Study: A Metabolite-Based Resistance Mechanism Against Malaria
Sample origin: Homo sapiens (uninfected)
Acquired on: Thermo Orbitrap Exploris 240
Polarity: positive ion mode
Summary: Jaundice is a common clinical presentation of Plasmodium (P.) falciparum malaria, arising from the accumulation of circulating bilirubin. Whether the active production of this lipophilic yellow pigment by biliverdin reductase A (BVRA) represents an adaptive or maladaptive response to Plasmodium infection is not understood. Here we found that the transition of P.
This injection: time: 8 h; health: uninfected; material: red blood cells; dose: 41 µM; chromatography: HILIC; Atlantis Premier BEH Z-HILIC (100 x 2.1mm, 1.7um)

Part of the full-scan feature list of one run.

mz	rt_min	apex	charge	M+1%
85.0758	0.01	3.1e5	-	-
616.1755	0.04	2.2e5	1	36
194.1172	0.15	2.1e5	-	-
273.1383	0.18	1.3e5	-	-
393.3385	0.20	1.2e5	1	28
647.4576	0.72	6.4e5	1	46
680.4794	0.72	3.1e5	1	43
628.1936	0.72	2.4e5	1	53
702.2103	0.72	1.3e5	1	70
707.4899	0.72	8.0e4	-	-
721.5056	0.72	7.8e4	-	-
624.9270	0.72	7.5e4	2	112
776.2309	0.72	7.4e4	-	-
554.1750	0.73	2.9e5	1	44
663.4520	0.73	1.8e5	1	52
448.2898	0.73	1.6e5	-	-
631.4490	0.73	1.6e5	2	95
680.8049	0.73	1.5e5	-	-
603.1645	0.73	1.5e5	-	-
750.4059	0.73	1.5e5	1	63
669.2036	0.73	1.3e5	-	-
592.1581	0.73	1.3e5	-	-
602.9140	0.73	1.1e5	-	-
658.1971	0.73	1.0e5	-	-
697.4883	0.73	1.0e5	-	-
691.2167	0.73	9.7e4	-	-
739.1723	0.73	9.7e4	3	150
658.4478	0.73	9.6e4	-	-
665.7953	0.73	9.2e4	-	-
798.2079	0.73	8.6e4	-	-
613.9203	0.73	8.5e4	-	-
636.4332	0.73	7.9e4	-	-
591.9073	0.73	7.7e4	2	95
768.5216	0.73	7.6e4	3	117
438.3782	0.75	6.6e5	1	28
617.4333	0.75	5.4e5	2	78
702.5350	0.75	4.8e5	1	46
639.4466	0.75	4.2e5	2	73
565.4097	0.75	4.1e5	2	38
452.3940	0.75	3.9e5	1	26
584.4722	0.75	3.9e5	-	-
628.4982	0.75	3.6e5	1	33
408.3677	0.75	3.6e5	1	26
746.5609	0.75	3.1e5	1	45
661.4598	0.75	3.0e5	2	74
521.3836	0.75	3.0e5	2	47
364.3416	0.75	2.9e5	1	30
319.2839	0.75	2.9e5	-	-
672.5248	0.75	2.7e5	1	31
543.3969	0.75	2.7e5	2	62
683.4725	0.75	2.6e5	2	96
325.2005	0.75	2.5e5	-	-
590.4250	0.75	2.2e5	-	-
705.4857	0.75	2.1e5	2	84
609.4360	0.75	2.0e5	2	89
514.3756	0.75	1.7e5	2	74
448.3365	0.75	1.7e5	-	-
653.4618	0.75	1.6e5	-	-
636.1842	0.75	1.6e5	-	-
651.4548	0.75	1.5e5	-	-
455.3442	0.75	1.5e5	2	51
614.1709	0.75	1.5e5	-	-
647.1907	0.75	1.4e5	-	-
760.5766	0.75	1.4e5	-	-
646.9400	0.75	1.3e5	2	84
536.3891	0.75	1.3e5	-	-
724.4970	0.75	1.3e5	3	82
675.4747	0.75	1.2e5	2	119
727.4981	0.75	1.2e5	-	-
403.2321	0.75	1.1e5	-	-
695.1462	0.75	1.0e5	3	173
701.9721	0.75	1.0e5	-	-
659.4807	0.75	1.0e5	-	-
581.1517	0.75	1.0e5	-	-
267.1716	0.75	9.6e4	-	-
691.4677	0.75	9.5e4	-	-
615.4541	0.75	8.7e4	-	-
621.7693	0.75	8.6e4	-	-
804.6023	0.75	8.6e4	-	-
616.4611	0.75	7.4e4	-	-
753.8477	0.75	7.3e4	-	-
749.5115	0.75	7.2e4	-	-
812.8827	0.75	6.8e4	-	-
658.5087	0.76	5.7e5	1	35
688.5192	0.76	5.4e5	1	35
540.4461	0.76	4.0e5	1	35
496.4201	0.76	3.9e5	1	35
732.5454	0.76	3.8e5	1	37
499.3706	0.76	3.7e5	2	67
441.3291	0.76	3.1e5	2	56
587.4227	0.76	3.0e5	2	46
477.3576	0.76	2.9e5	2	50
492.3631	0.76	2.9e5	-	-
470.3497	0.76	2.7e5	2	53
776.5716	0.76	2.6e5	1	37
308.2792	0.76	2.2e5	-	-
820.5977	0.76	2.2e5	-	-
485.2441	0.76	2.0e5	-	-
502.3729	0.76	1.9e5	-	-
716.5502	0.76	1.8e5	1	38
790.5871	0.76	1.7e5	1	45
754.1822	0.76	1.6e5	-	-
546.3990	0.76	1.5e5	-	-
352.3054	0.76	1.4e5	-	-
634.4512	0.76	1.4e5	-	-
363.3099	0.76	1.4e5	-	-
433.1989	0.76	1.2e5	-	-
301.1541	0.76	1.2e5	-	-
678.4774	0.76	1.1e5	-	-
484.3471	0.76	1.1e5	-	-
474.2843	0.76	1.0e5	-	-
377.3254	0.76	1.0e5	-	-
637.4670	0.76	1.0e5	2	71
722.5054	0.76	9.7e4	-	-
440.2109	0.76	9.6e4	-	-
422.3835	0.76	9.5e4	-	-
420.3312	0.76	9.3e4	-	-
593.4410	0.76	8.9e4	-	-
842.2350	0.76	7.6e4	-	-
558.9034	0.76	7.4e4	-	-
864.6239	0.76	7.0e4	-	-
294.2270	0.78	5.9e5	-	-
119.0833	0.78	5.1e5	-	-
277.2005	0.78	3.9e5	-	-
457.2375	0.78	3.8e5	-	-
119.0853	0.78	3.8e5	-	-
397.2002	0.78	3.6e5	-	-
446.2530	0.78	3.5e5	-	-
500.3787	0.78	2.9e5	-	-
499.2603	0.78	2.8e5	-	-
322.2583	0.78	2.7e5	-	-
295.1172	0.78	2.7e5	-	-
135.0801	0.78	2.4e5	-	-
458.2524	0.78	2.2e5	-	-
135.0778	0.78	2.2e5	-	-
479.1625	0.78	2.1e5	-	-
372.3467	0.78	1.9e5	-	-
680.2101	0.78	1.6e5	-	-
115.0679	0.78	1.4e5	-	-
603.4157	0.78	1.4e5	-	-
108.0601	0.78	1.3e5	-	-
368.2638	0.78	1.2e5	-	-
709.8216	0.78	1.2e5	3	174
558.4197	0.78	1.2e5	-	-
426.3054	0.78	1.1e5	-	-
296.2578	0.78	9.7e4	-	-
466.4097	0.78	8.4e4	-	-
338.2532	0.78	7.7e4	-	-
404.2063	0.79	6.2e5	1	26
254.1020	0.79	5.0e5	-	-
441.2071	0.79	4.1e5	1	39
344.3155	0.79	3.4e5	-	-
171.1377	0.79	2.7e5	-	-
178.0860	0.79	2.7e5	-	-
514.3151	0.79	2.5e5	1	39
502.2791	0.79	2.4e5	1	44
293.1956	0.79	1.6e5	-	-
544.3628	0.79	1.5e5	-	-
476.2442	0.79	1.2e5	-	-
629.1743	0.79	1.1e5	-	-
311.1849	0.79	9.1e4	-	-
600.4253	0.79	8.1e4	-	-
450.2017	0.79	7.3e4	-	-
269.1281	0.81	5.0e5	1	22
442.3369	0.81	4.4e5	1	25
387.1797	0.81	3.5e5	-	-
625.1775	0.81	3.0e5	1	34
249.1726	0.81	3.0e5	-	-
210.1122	0.81	2.9e5	-	-
392.2175	0.81	2.9e5	-	-
255.1124	0.81	2.7e5	-	-
331.1283	0.81	1.6e5	-	-
367.2683	0.81	1.6e5	-	-
198.1121	0.81	1.5e5	-	-
369.1416	0.81	1.4e5	-	-
382.2793	0.81	1.4e5	-	-
542.2491	0.81	1.3e5	-	-
80.0493	0.83	5.9e5	-	-
228.1955	0.83	5.1e5	1	16
214.1798	0.83	3.3e5	-	-
665.2443	0.83	3.2e5	1	23
182.1536	0.83	2.6e5	-	-
480.2120	0.83	2.5e5	1	51
82.0649	0.83	2.3e5	-	-
359.1595	0.83	2.0e5	-	-
405.1650	0.83	1.9e5	-	-
302.1957	0.83	1.4e5	-	-
389.1701	0.83	1.3e5	-	-
478.1962	0.83	1.2e5	-	-
324.2375	0.83	1.2e5	-	-
624.1697	0.83	8.7e4	-	-
385.1154	0.83	7.9e4	-	-
391.1858	0.83	7.5e4	-	-
421.1961	0.83	7.3e4	-	-
370.2793	0.83	7.1e4	-	-
346.2219	0.83	6.9e4	-	-
375.1545	0.84	5.9e5	1	19
326.2532	0.84	4.8e5	-	-
272.1125	0.84	4.7e5	-	-
184.0965	0.84	3.9e5	-	-
